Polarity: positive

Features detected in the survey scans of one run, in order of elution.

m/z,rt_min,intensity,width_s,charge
833.892,2.69,2.3e3,2,2
605.310,2.69,2.1e3,2,2
215.125,2.70,1.1e4,3,-
556.264,2.70,7.1e3,2,3
617.361,2.70,6.3e3,2,1
409.219,2.70,2.9e3,2,2
672.350,2.70,2.9e3,3,2
450.505,2.70,2.7e3,2,-
236.999,2.70,2.6e3,3,-
450.248,2.70,2.4e3,2,2
245.914,2.70,2.1e3,19,-
512.606,2.70,2.3e3,2,3
147.091,2.71,1.2e4,3,1
777.880,2.71,4.9e3,2,2
330.205,2.71,4.7e3,2,-
777.630,2.71,3.6e3,2,2
575.302,2.71,2.7e3,2,3
758.970,2.71,7.8e3,3,-
437.866,2.71,7.4e3,2,3
759.172,2.71,7.4e3,2,-
758.774,2.71,6.6e3,3,1
948.459,2.71,5.0e3,2,2
948.211,2.71,4.4e3,3,2
759.373,2.71,4.0e3,3,-
758.572,2.71,3.2e3,2,1
328.902,2.71,2.6e3,3,-
328.650,2.71,2.6e3,2,-
207.124,2.71,2.2e3,2,-
413.488,2.71,2.1e3,1,-
282.907,2.72,3.4e3,25,-
516.308,2.73,6.8e3,2,2
573.306,2.73,4.0e3,2,2
511.508,2.73,3.6e3,2,2
583.698,2.73,2.9e3,2,-
486.582,2.73,2.9e3,2,-
583.897,2.73,2.5e3,2,-
681.671,2.73,2.4e3,2,3
583.500,2.73,2.0e3,2,-
465.922,2.73,2.0e3,2,-
578.802,2.73,7.0e3,3,2
511.758,2.73,3.9e3,3,2
320.724,2.73,3.2e3,3,-
723.859,2.73,2.3e3,2,-
497.007,2.73,2.2e3,3,-
118.122,2.74,5.9e3,52,-
491.932,2.74,5.1e3,2,3
450.280,2.74,3.8e3,2,-
220.023,2.74,3.2e3,29,-
663.312,2.74,2.9e3,2,2
737.391,2.74,2.8e3,2,2
496.756,2.74,2.2e3,2,2
619.638,2.74,1.9e3,2,-
591.808,2.74,3.9e3,2,2
506.269,2.74,2.8e3,3,2
386.167,2.74,2.4e3,2,-
353.873,2.74,2.1e3,2,-
456.684,2.75,7.6e3,2,2
413.882,2.75,7.4e3,2,3
478.235,2.75,7.4e3,2,2
478.487,2.75,7.3e3,2,2
394.872,2.75,6.8e3,3,3
874.413,2.75,5.8e3,2,1
618.308,2.75,5.8e3,2,2
447.563,2.75,5.5e3,2,3
637.312,2.75,4.0e3,2,3
620.317,2.75,3.9e3,2,2
574.321,2.75,2.4e3,2,3
530.307,2.75,2.2e3,2,2
448.696,2.75,2.2e3,2,-
618.558,2.75,6.5e3,2,-
400.584,2.75,4.3e3,2,3
670.845,2.75,2.5e3,2,-
475.659,2.75,2.1e3,2,2
300.199,2.76,9.2e3,3,2
538.784,2.76,5.8e3,3,2
415.253,2.76,5.5e3,2,-
538.532,2.76,5.2e3,2,2
360.237,2.76,3.8e3,2,-
282.903,2.76,3.0e3,3,-
526.271,2.76,2.9e3,3,-
343.541,2.77,8.6e3,2,3
526.065,2.77,5.2e3,2,-
514.802,2.77,4.7e3,2,2
656.829,2.77,2.7e3,3,2
596.649,2.77,2.3e3,4,3
525.863,2.78,5.7e3,2,-
525.665,2.78,4.0e3,2,-
657.078,2.78,3.8e3,2,2
456.485,2.78,2.4e3,2,-
507.933,2.78,1.9e3,2,3
416.199,2.78,4.7e3,2,-
793.445,2.78,3.3e3,2,1
356.683,2.78,2.6e3,2,-
277.802,2.78,2.1e3,2,-
492.650,2.78,2.1e3,2,-
536.794,2.78,2.1e3,3,2
495.763,2.79,3.8e3,2,2
682.857,2.79,2.3e3,2,2
502.264,2.79,2.2e3,1,3
544.630,2.79,2.2e3,3,-
615.309,2.79,2.1e3,3,2
455.574,2.79,4.7e3,2,3
521.571,2.79,2.0e3,2,3
420.762,2.80,5.4e3,3,2
882.569,2.80,3.1e3,2,1
441.786,2.80,3.1e3,2,2
487.266,2.80,2.4e3,2,-
245.138,2.80,2.1e3,3,-
294.862,2.80,2.0e3,3,3
481.498,2.80,1.9e3,2,-
590.034,2.80,8.1e3,2,-
501.289,2.80,3.0e3,2,-
590.533,2.80,2.6e3,3,-
462.254,2.81,1.1e4,2,1
609.295,2.81,9.2e3,3,1
589.783,2.81,6.8e3,2,2
305.151,2.81,5.9e3,2,2
447.597,2.81,4.4e3,2,3
476.227,2.81,4.1e3,1,3
472.775,2.81,3.8e3,2,2
250.605,2.81,3.2e3,2,-
670.895,2.81,2.7e3,2,2
786.035,2.81,2.5e3,2,3
236.992,2.81,2.4e3,2,-
555.363,2.81,2.3e3,2,-
530.755,2.81,4.8e3,2,2
575.318,2.81,2.6e3,2,2
256.191,2.81,2.0e3,2,-
593.301,2.82,2.0e3,3,2
433.983,2.82,7.6e3,2,2
434.233,2.82,6.9e3,2,-
590.955,2.82,3.1e3,2,3
429.478,2.82,3.0e3,2,2
866.952,2.82,2.4e3,2,2
177.956,2.82,2.3e3,4,-
695.368,2.82,1.9e3,3,-
513.302,2.83,3.9e3,3,2
274.965,2.83,3.0e3,2,-
429.732,2.83,2.8e3,2,-
469.256,2.83,2.2e3,4,-
521.784,2.83,5.7e3,2,2
446.730,2.83,3.4e3,2,2
513.049,2.83,2.9e3,2,2
186.036,2.83,2.7e3,255,-
230.889,2.83,2.2e3,32,-
481.261,2.84,1.1e4,2,1
459.280,2.84,2.7e3,2,-
173.929,2.84,2.6e3,244,-
218.974,2.84,2.5e3,46,-
631.345,2.84,2.4e3,2,2
351.231,2.84,2.2e3,2,2
498.944,2.84,8.4e3,2,3
747.909,2.84,5.0e3,2,2
511.591,2.84,2.5e3,2,3
657.580,2.84,2.3e3,2,2
682.365,2.84,2.0e3,2,-
385.514,2.84,1.9e3,2,-
585.812,2.85,4.2e3,2,2
595.783,2.85,4.0e3,2,2
451.992,2.85,2.6e3,2,-
236.999,2.85,2.4e3,3,-
601.987,2.85,2.3e3,1,3
451.738,2.85,2.2e3,2,-
257.161,2.85,9.4e3,3,-
376.561,2.85,4.0e3,2,3
564.339,2.85,3.0e3,2,2
575.334,2.85,2.6e3,3,2
513.609,2.85,2.3e3,2,3
587.063,2.85,2.1e3,3,-
454.247,2.86,3.0e3,3,3
645.314,2.86,2.2e3,2,-
568.800,2.86,2.2e3,2,2
590.300,2.86,4.1e3,2,2
493.914,2.86,3.2e3,2,3
538.279,2.86,2.3e3,1,2
430.567,2.86,2.0e3,2,3
565.605,2.87,1.2e4,2,3
554.265,2.87,5.0e3,3,3
502.323,2.87,4.2e3,1,-
565.311,2.87,3.7e3,2,-
594.614,2.87,3.3e3,2,3
274.965,2.87,3.2e3,48,-
469.749,2.87,7.7e3,2,-
469.501,2.87,6.8e3,2,2
625.993,2.87,4.6e3,3,3
629.848,2.87,3.9e3,2,2
538.534,2.87,2.4e3,2,-
847.896,2.87,2.1e3,3,2
470.252,2.87,2.0e3,2,-
501.605,2.88,8.9e3,2,3
393.954,2.88,7.3e3,2,-
785.393,2.88,6.8e3,2,2
402.686,2.88,5.7e3,2,2
536.582,2.88,4.9e3,2,3
625.663,2.88,4.0e3,2,3
751.897,2.88,3.4e3,3,2
514.255,2.88,1.9e3,3,-
525.551,2.89,5.8e3,2,3
402.940,2.89,4.8e3,2,-
474.910,2.89,4.6e3,2,3
